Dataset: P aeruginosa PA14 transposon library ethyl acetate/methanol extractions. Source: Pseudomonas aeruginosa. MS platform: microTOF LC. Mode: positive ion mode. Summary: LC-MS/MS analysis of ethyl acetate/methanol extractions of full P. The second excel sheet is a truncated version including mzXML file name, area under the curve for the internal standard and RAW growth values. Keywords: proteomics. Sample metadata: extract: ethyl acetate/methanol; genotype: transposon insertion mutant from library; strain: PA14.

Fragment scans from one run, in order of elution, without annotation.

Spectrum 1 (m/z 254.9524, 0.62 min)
98.0624|6.83
167.1193|17.22
194.1277|7.23
195.1135|100.00
196.1168|14.15

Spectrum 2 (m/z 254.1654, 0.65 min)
70.0676|4.11
98.0620|4.22
122.1004|5.99
125.0746|6.90
154.0738|4.22
167.1181|23.50
194.1254|6.50
195.1149|100.00
196.1172|28.52
234.9490|4.34
254.1627|8.39

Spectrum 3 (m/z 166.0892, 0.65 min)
77.0425|7.24
79.0526|9.34
91.0557|15.42
93.0719|10.05
95.0514|14.72
103.0562|100.00
104.0688|6.77
105.0471|13.78
105.1215|4.44
107.0515|5.84
118.0752|6.08
119.0727|5.61
120.0835|67.97
120.1460|5.37
121.0928|9.81
155.9944|5.61

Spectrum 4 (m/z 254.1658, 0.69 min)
98.0631|9.14
125.0716|15.78
154.0736|4.39
167.1189|21.80
194.1260|4.22
195.1145|100.00
196.1188|15.84
254.1635|12.08

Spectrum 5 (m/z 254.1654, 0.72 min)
98.0621|8.42
125.0727|11.22
154.0655|4.24
166.1284|4.24
167.1176|20.94
194.1328|7.62
195.1137|100.00
196.1167|26.27
234.9521|5.25

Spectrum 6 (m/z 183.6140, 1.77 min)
70.0704|15.64
81.0485|7.82
83.0589|17.52
86.1040|11.05
93.0429|23.72
95.0748|6.74
110.0735|100.00
111.0718|5.39

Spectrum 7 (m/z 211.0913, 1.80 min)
83.0605|4.53
93.0445|4.90
110.0684|8.33
141.0538|4.53
144.0675|4.65
156.0768|7.35
168.0673|100.00
169.0733|11.52
181.0731|6.86
183.0933|51.11
184.0878|6.00
192.0586|4.29
196.0642|36.99
197.0663|8.09

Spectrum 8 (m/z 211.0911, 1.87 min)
168.0695|100.00
169.0723|19.73
182.0819|6.41
183.0923|36.79
184.0944|5.33
196.0636|55.52
197.0687|6.46

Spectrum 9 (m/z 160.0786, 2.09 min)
77.0425|3.59
96.0530|3.71
101.0448|2.20
103.0493|3.24
105.0470|4.40
115.0566|3.48
116.0570|4.52
117.0580|20.17
118.0660|10.31
119.0770|3.24
130.0673|11.82
132.0503|5.68
142.0646|3.82
143.0592|3.13
145.0559|6.60
160.0767|100.00

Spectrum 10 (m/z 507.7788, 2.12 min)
110.0722|33.52
180.1129|19.80
198.1250|15.69
213.1220|18.04
217.1182|95.90
218.1259|17.65
235.1193|20.19
246.1194|20.19
249.0946|18.04
266.1256|18.43
267.1324|19.41
314.1703|100.00
315.1718|16.08
328.1796|20.59
339.2039|15.69
345.1682|28.83
363.1772|52.54
474.2131|36.08

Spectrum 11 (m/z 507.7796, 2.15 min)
70.0656|14.97
155.0918|15.38
191.0821|22.40
208.1059|17.52
209.0948|13.95
217.1185|100.00
223.1237|16.39
235.1226|13.75
237.1136|17.21
266.1240|53.96
314.1724|66.60
315.1731|20.67
328.1883|18.13
346.1538|17.82
363.1790|24.23
473.2307|17.10
474.2112|33.40
491.2362|18.23

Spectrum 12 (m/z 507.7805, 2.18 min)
110.0727|26.64
155.0931|16.99
191.0847|32.03
208.1069|22.68
209.0933|16.99
217.1188|100.00
218.1188|14.84
237.1194|15.81
266.1257|42.31
300.1448|14.07
314.1704|66.02
328.1546|13.94
345.1671|32.03
346.1587|25.32
363.1762|34.06
473.2294|19.97
474.2076|42.31
491.2372|14.98

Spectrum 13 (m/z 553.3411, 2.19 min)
147.0757|17.65
169.1317|5.94
183.1497|16.21
211.1451|32.47
212.1049|8.65
227.1020|4.89
229.1544|4.77
244.1298|100.00
245.1293|10.67
310.2101|7.76
327.1613|4.11
343.1951|4.54

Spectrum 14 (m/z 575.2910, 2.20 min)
143.0821|11.26
189.0072|10.44
198.1230|14.01
199.0750|10.99
203.1243|11.54
217.1249|31.59
226.1217|13.18
244.1191|17.31
245.1329|43.95
246.1407|11.81
301.1534|19.51
331.1658|48.63
386.0735|12.36
398.6612|10.44
428.2136|100.00
429.2097|12.92
447.2608|14.28
470.2322|12.92

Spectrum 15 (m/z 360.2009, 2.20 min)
86.0936|10.06
104.0525|11.18
105.0561|9.22
147.0819|9.78
156.0820|8.94
171.0947|8.94
184.1058|9.22
191.0809|7.54
200.1149|8.38
201.1259|12.01
206.0692|7.54
213.1406|7.82
225.1195|13.40
227.0934|10.06
229.1562|100.00
234.1015|10.33
259.1586|7.54
323.1781|8.10

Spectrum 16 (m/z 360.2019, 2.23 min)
70.0682|15.97
104.0591|10.98
130.1091|7.98
156.1060|9.78
158.1273|5.79
169.0666|7.39
181.0994|22.16
182.0964|6.59
183.1415|5.99
201.1233|6.19
202.1234|6.99
206.0877|5.99
229.1551|100.00
230.1567|9.98
265.1134|6.59
290.1153|7.59
291.1393|6.19
308.0956|6.38

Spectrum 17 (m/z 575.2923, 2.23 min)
70.0697|13.81
120.0821|22.14
198.1261|11.43
216.1071|10.47
217.1333|100.00
226.1190|23.57
234.1107|29.76
245.1311|68.80
314.1450|15.00
324.1646|11.66
331.1603|33.11
332.1627|12.14
411.1926|12.38
428.2112|68.55
429.2118|27.15
447.2549|12.14
470.2433|12.85
530.2876|23.33

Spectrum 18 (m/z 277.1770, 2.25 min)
70.0668|48.00
84.0480|22.86
86.0976|39.97
98.0623|14.83
130.0505|31.05
147.0778|48.68
165.1384|13.61
169.1335|32.81
170.1371|10.64
183.1497|100.00
184.1490|8.37
193.1338|9.42
211.1435|61.28
212.1492|10.82
227.1006|26.34
241.1462|9.08
244.1267|25.66
264.2092|10.12

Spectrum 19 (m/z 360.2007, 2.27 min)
70.0749|10.17
71.0708|5.08
86.0974|10.55
98.0623|5.08
104.0549|13.75
105.0626|5.08
110.0664|5.46
181.0991|18.46
183.1526|11.11
184.1633|5.46
213.1283|6.40
217.1377|9.98
229.1559|100.00
230.1570|21.09
247.1188|12.81
263.1468|14.88
312.1879|8.47
322.0675|6.40

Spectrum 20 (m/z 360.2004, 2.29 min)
70.0678|9.52
84.0478|4.01
86.0955|10.66
104.0544|10.89
120.0849|4.13
199.1018|4.93
201.1082|11.58
209.1088|4.59
217.1388|6.99
229.1574|100.00
230.1548|12.16
247.1136|4.13
263.1375|14.67
312.1810|4.01
315.1466|4.24

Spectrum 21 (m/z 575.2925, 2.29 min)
70.0683|11.07
115.0839|7.42
120.0833|26.93
195.1147|13.12
216.1019|18.04
217.1319|90.97
218.1391|7.08
226.1231|31.15
230.1156|7.19
234.1081|12.90
245.1266|48.41
246.1358|7.08
313.1557|9.59
331.1653|47.02
410.1972|9.13
428.2118|100.00
429.2218|18.60
575.2944|11.76

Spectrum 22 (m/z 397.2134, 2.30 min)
70.0667|11.25
110.0728|12.99
143.1187|11.04
147.1127|11.04
155.0931|7.14
183.1514|16.88
191.1135|7.79
195.1305|7.79
209.1272|13.64
217.1223|13.42
218.0132|8.23
223.1155|6.93
229.1577|100.00
230.1528|13.64
261.1323|7.57
266.1290|7.36
267.1214|12.55
349.0692|6.93

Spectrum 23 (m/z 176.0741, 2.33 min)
75.0252|5.21
92.0357|4.49
102.0532|6.10
105.0334|4.85
106.0712|6.10
114.1083|4.67
116.0502|5.92
121.0465|4.13
130.0654|22.80
144.0445|5.21
158.0578|10.95
159.0673|100.00
160.0691|9.69
161.0744|7.72
165.1445|4.31
174.0925|10.77

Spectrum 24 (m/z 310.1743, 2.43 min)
70.0669|25.07
84.0830|23.90
104.0538|22.55
105.0496|8.81
120.0839|53.71
122.0795|7.12
129.1076|10.68
130.0854|29.32
147.1137|34.40
181.1007|8.14
217.1337|57.13
218.1356|7.46
226.1594|34.06
227.1349|8.98
244.1658|100.00
282.1534|6.61
300.1721|24.74
301.1765|11.19

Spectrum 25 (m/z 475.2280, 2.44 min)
70.0655|4.52
171.0770|20.80
183.1500|4.52
219.0783|18.51
229.1546|100.00
230.1550|6.81

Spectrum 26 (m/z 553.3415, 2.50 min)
167.0826|5.71
183.1491|8.91
184.1094|7.64
195.0780|6.77
211.1452|13.34
212.1041|40.50
229.1557|100.00
230.1567|9.46
267.1355|5.60
308.1611|5.31
309.1470|16.54
325.1880|16.58
326.1815|7.07
343.1988|7.53
440.2488|15.30
553.3361|7.53

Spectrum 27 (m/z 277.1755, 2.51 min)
70.0676|56.15
71.0708|12.63
86.1008|50.88
125.0753|28.42
140.0864|14.73
167.0832|57.91
179.1324|14.38
183.1485|38.94
184.1080|43.16
195.0730|27.37
196.0611|22.11
197.0835|14.73
210.1056|11.93
211.1400|28.42
212.1048|100.00
213.0924|12.63
220.1460|22.80
239.1413|44.92

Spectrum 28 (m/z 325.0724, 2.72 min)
70.9948|12.67
87.0187|13.02
94.0671|16.55
112.0210|11.97
138.1289|12.67
143.0900|15.49
144.0522|19.36
146.0297|38.72
172.0411|65.14
173.0370|16.91
180.0491|21.83
181.0487|17.60
185.1628|16.91
189.9570|12.67
190.0330|100.00
191.0313|21.48
276.0805|12.67
281.1555|12.32

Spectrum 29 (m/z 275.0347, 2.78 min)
100.0223|58.92
102.9695|58.92
112.0161|41.08
113.0215|75.00
119.0492|60.73
120.0457|55.35
137.0074|51.80
139.0322|39.30
155.9968|98.23
156.1217|55.35
156.9990|51.80
167.0831|48.23
178.0335|100.00
181.0741|55.35
196.0646|60.73
200.0744|51.80
247.0412|42.85
252.9573|41.08

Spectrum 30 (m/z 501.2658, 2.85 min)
70.0688|24.33
120.0793|16.78
133.0645|15.09
136.0752|35.03
155.0821|39.40
183.1463|35.13
184.0780|14.64
213.0853|31.86
217.1359|18.81
229.0981|27.93
230.1157|100.00
231.1132|14.53
233.1324|32.32
252.1322|15.09
261.1260|25.12
301.1917|26.81
337.2237|31.54
408.1943|16.55

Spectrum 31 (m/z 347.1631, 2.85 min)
91.0580|25.00
136.0777|100.00
138.0421|29.27
206.0849|42.07
223.0969|28.05
233.1257|26.22
249.0999|31.10
258.1031|36.60
262.1226|46.34
264.1086|28.66
267.1169|34.16
271.1270|40.23
272.1299|42.07
276.1151|27.44
300.1296|45.73
301.1446|78.66
310.1495|82.32
324.1532|29.27

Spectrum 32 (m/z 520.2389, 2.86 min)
136.0746|29.54
272.1367|17.61
310.1523|26.86
319.1565|19.40
346.6803|19.70
391.6853|68.07
392.1829|22.09
393.6921|16.71
394.1902|63.28
394.7007|16.71
422.7193|18.81
454.2083|15.82
463.2258|19.10
475.7254|100.00
476.2226|55.52
477.7311|20.90
512.7191|21.79
517.2321|18.81

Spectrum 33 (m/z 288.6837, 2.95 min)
110.0737|100.00
111.0784|10.36
116.0706|20.90
122.0916|5.65
130.0653|6.21
177.0653|6.40
178.1336|26.37
179.1372|14.88
186.0460|6.21
193.0861|6.78
206.1208|9.98
207.8940|6.97
223.1569|18.26
224.1650|12.05
225.1521|6.40
229.1700|6.59
233.1238|6.59
251.1505|9.04

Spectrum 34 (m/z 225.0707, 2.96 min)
120.0457|6.67
147.0509|9.20
147.9644|6.90
152.0524|10.35
153.0427|9.89
168.0733|5.75
171.0564|7.59
172.0547|7.59
178.0447|5.06
179.0609|100.00
180.0594|9.42
181.0640|7.13
184.9716|7.35
196.0914|5.52
197.0771|4.60
207.0541|43.90
208.0573|11.96
225.0672|8.04

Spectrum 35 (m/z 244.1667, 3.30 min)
92.0661|9.35
119.9618|13.41
120.0805|10.57
144.0442|17.48
146.0554|11.78
147.0663|15.85
158.0629|12.60
159.0676|100.00
160.0677|12.60
172.0770|9.35
175.0692|8.13
184.0710|14.22
187.0491|8.53
192.0776|11.78
200.9588|10.97
226.1246|7.72
242.1566|8.13

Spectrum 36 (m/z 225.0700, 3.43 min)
152.0497|10.19
153.0448|5.58
171.0561|4.64
179.0610|100.00
180.0640|14.32
197.0702|10.19
207.0562|31.03
208.0577|7.78

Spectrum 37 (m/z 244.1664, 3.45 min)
117.0616|11.11
144.0443|6.46
154.0793|9.82
156.0819|8.01
158.0594|7.50
159.0678|55.81
160.0701|12.66
162.0482|7.23
172.0740|14.73
174.0587|6.72
175.0644|9.30
176.0682|11.37
179.0640|7.23
184.0777|9.56
198.0966|6.98
212.1059|9.56
213.1096|7.23
244.1691|100.00

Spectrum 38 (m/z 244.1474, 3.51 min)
130.0725|18.98
146.0606|20.08
147.0664|10.58
158.0645|40.49
159.0709|100.00
160.0712|34.68
162.0496|17.15
168.1394|12.04
172.0756|43.78
175.0669|28.10
176.0713|10.58
184.0764|18.98
186.0654|25.91
197.0833|19.70
198.0958|17.51
212.1173|12.77
240.8987|12.04
242.1535|12.04

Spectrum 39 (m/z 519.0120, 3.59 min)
114.1013|8.18
123.1168|9.65
147.1127|7.89
148.0806|9.06
160.0726|6.73
236.1244|7.89
252.1468|9.36
258.1432|20.76
259.1664|7.89
260.1646|100.00
261.1655|20.76
311.2131|9.65
377.0712|9.36
408.1342|8.18
424.1398|7.89
450.2457|6.73
478.2039|8.77
481.2753|6.43

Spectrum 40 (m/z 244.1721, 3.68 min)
131.0776|3.58
145.0602|3.12
146.0613|3.81
158.0589|9.93
159.0703|51.51
160.0735|10.05
167.0748|3.35
172.0805|20.20
173.0851|5.66
174.0648|4.04
176.0743|3.23
177.0483|3.12
183.0668|3.93
184.0773|18.02
185.0847|6.58
186.0882|9.93
242.1542|16.28
244.1694|100.00

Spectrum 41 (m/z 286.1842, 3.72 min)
159.0690|64.50
162.0547|40.63
171.0614|17.27
172.0768|26.90
174.0539|19.80
175.0572|15.24
176.0702|25.38
184.0762|54.83
198.0913|54.83
199.0930|14.22
202.0811|14.72
214.0880|15.74
240.1378|28.44
244.1590|15.74
268.1706|36.06
270.1842|100.00
270.9150|14.22
271.1774|22.86

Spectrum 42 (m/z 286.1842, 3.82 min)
116.0500|9.59
130.0579|9.31
137.0029|9.86
159.0689|81.35
160.0744|33.69
172.0764|27.12
173.0808|16.44
175.0590|17.81
183.0671|20.28
184.0764|33.69
188.0706|11.51
189.0771|9.31
198.0910|63.82
199.0955|15.61
200.0782|15.89
270.1855|89.06
271.1915|13.43
286.1812|100.00

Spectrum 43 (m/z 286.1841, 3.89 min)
146.0610|33.81
147.0817|12.12
158.0597|27.32
159.0676|57.18
160.0759|20.85
162.0575|26.49
168.0750|15.49
175.0608|14.93
183.0645|13.53
184.0710|60.84
185.0881|24.23
186.0640|34.64
188.0725|19.15
196.0733|11.55
198.0901|34.64
240.1311|11.83
270.1881|31.84
286.1824|100.00

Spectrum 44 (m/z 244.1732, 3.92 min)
146.0587|2.64
147.0706|2.69
159.0694|64.36
160.0753|10.00
168.0815|4.78
172.0789|24.22
173.0783|2.96
175.0651|4.94
184.0755|18.73
185.0834|18.18
186.0884|6.04
188.0795|2.75
242.1543|17.14
244.1705|100.00

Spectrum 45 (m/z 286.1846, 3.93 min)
78.0471|19.90
146.0659|19.47
159.0695|85.35
160.0745|49.55
162.0537|55.75
173.0847|20.80
174.0563|28.76
175.0656|53.96
183.0639|34.06
184.0754|100.00
185.0845|27.88
186.0827|38.04
198.0925|90.66
199.0985|31.41
212.1071|31.86
268.1837|19.02
270.1779|24.78
284.1963|19.47

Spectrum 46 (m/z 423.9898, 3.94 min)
100.0223|12.81
191.9744|17.65
219.9282|11.07
251.9792|10.72
269.9696|12.11
276.9281|14.18
280.2154|12.11
289.0076|100.00
290.0065|17.30
291.0016|20.07
291.9337|11.77
293.0019|18.33
307.0167|50.20
308.0235|31.84
310.0901|12.46
333.9929|15.92
344.9850|10.38
357.8655|12.46

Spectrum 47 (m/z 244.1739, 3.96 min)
158.0582|4.44
159.0687|100.00
160.0745|9.03
172.0762|24.48
173.0816|9.39
184.0778|23.72
185.0830|13.78
186.0879|4.49
242.1543|9.65

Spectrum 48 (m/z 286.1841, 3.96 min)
146.0608|16.88
159.0689|63.77
160.0774|9.18
162.0520|28.52
172.0799|16.06
174.0564|13.77
175.0632|24.10
183.0712|12.62
184.0767|19.51
185.0769|18.03
186.0613|20.00
198.0927|37.87
199.0912|7.54
200.0656|9.01
226.1244|7.38
268.1838|6.88
284.1953|7.38
286.1808|100.00

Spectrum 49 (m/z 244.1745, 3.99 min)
130.0658|4.20
158.0609|6.26
159.0688|100.00
160.0735|16.24
172.0774|28.00
173.0807|8.94
184.0785|5.85
186.0850|6.40

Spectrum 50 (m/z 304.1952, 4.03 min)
84.9618|11.44
104.0394|12.42
111.0179|10.46
130.0653|21.57
144.0443|12.09
146.0633|14.05
159.0711|30.40
162.0572|17.32
174.0444|11.11
176.0751|17.32
184.0773|17.32
186.0509|16.35
188.0685|10.78
198.0890|38.23
201.0816|13.40
286.1825|100.00
287.1894|17.65
304.1928|19.93

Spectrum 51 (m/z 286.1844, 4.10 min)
146.0624|8.72
158.0609|13.13
159.0689|72.31
160.0717|10.79
162.0578|21.11
172.0774|27.20
174.0637|9.29
175.0629|26.46
176.0750|12.29
184.0769|35.08
185.0829|10.04
188.0724|10.88
198.0926|19.98
199.1012|10.41
202.0910|9.75
212.1040|11.91
284.2023|13.32
286.1804|100.00

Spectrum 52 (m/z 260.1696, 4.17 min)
146.0606|4.67
147.0695|7.19
159.0676|2.27
162.0556|1.42
175.0645|31.27
176.0680|4.40
186.0592|2.20
188.0715|9.67
189.0772|1.69
260.1662|100.00

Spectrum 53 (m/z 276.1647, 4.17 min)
133.0733|4.40
146.0608|5.11
159.0693|39.58
160.0727|4.40
162.0508|9.51
172.0736|8.28
175.0619|59.08
176.0688|11.04
178.0505|6.75
186.0893|20.65
188.0692|10.22
189.0811|5.32
202.0843|9.71
258.1464|5.52
273.2127|5.62
274.1793|100.00

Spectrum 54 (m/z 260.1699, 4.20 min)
146.0609|5.35
147.0695|7.93
159.0676|1.54
175.0648|33.35
176.0677|5.47
188.0721|9.30
189.0779|1.80
260.1666|100.00

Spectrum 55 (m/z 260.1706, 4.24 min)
146.0616|15.16
147.0690|22.32
175.0653|100.00
176.0678|17.25
188.0716|26.17
189.0778|6.77

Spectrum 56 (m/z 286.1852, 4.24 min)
156.0798|13.92
158.0593|22.83
159.0691|66.65
160.0750|17.30
162.0566|40.50
172.0763|29.14
175.0624|36.29
176.0684|15.91
183.0688|20.99
184.0760|69.20
185.0810|26.07
186.0829|40.06
197.0844|14.30
198.0924|100.00
199.0976|11.99
212.1072|20.76
226.1219|14.53
240.1416|12.53

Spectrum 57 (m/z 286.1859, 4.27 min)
146.0591|9.65
156.0823|9.74
158.0616|22.26
159.0679|90.08
160.0748|13.38
162.0547|42.01
172.0749|29.51
174.0578|11.02
175.0628|27.77
183.0709|35.69
184.0762|82.78
185.0813|23.53
188.0712|11.20
198.0911|100.00
199.0976|24.21
212.1077|15.29
226.1255|13.51
240.1389|13.38

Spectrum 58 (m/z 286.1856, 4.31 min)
146.0610|5.40
156.0809|5.80
158.0606|14.61
159.0692|59.57
160.0762|6.75
162.0562|19.19
172.0774|19.69
174.0587|9.38
175.0642|18.13
183.0679|25.68
184.0768|40.36
185.0808|13.55
188.0713|5.73
198.0924|56.74
199.0976|7.75
212.1075|11.76
240.1354|10.19
286.1817|100.00

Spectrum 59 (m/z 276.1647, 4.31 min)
146.0612|12.05
147.0667|4.83
158.0613|5.63
159.0686|49.63
160.0724|5.57
162.0551|11.57
172.0742|11.32
173.0776|8.39
175.0649|38.67
176.0701|7.83
186.0931|18.12
188.0749|9.55
189.0818|4.28
202.0881|5.94
214.1219|4.22
273.2031|10.96
274.1832|100.00

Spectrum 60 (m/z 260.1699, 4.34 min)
146.0615|5.19
147.0682|10.05
175.0641|38.57
176.0673|5.56
186.0573|2.43
188.0693|6.88
189.0778|2.31
260.1663|100.00
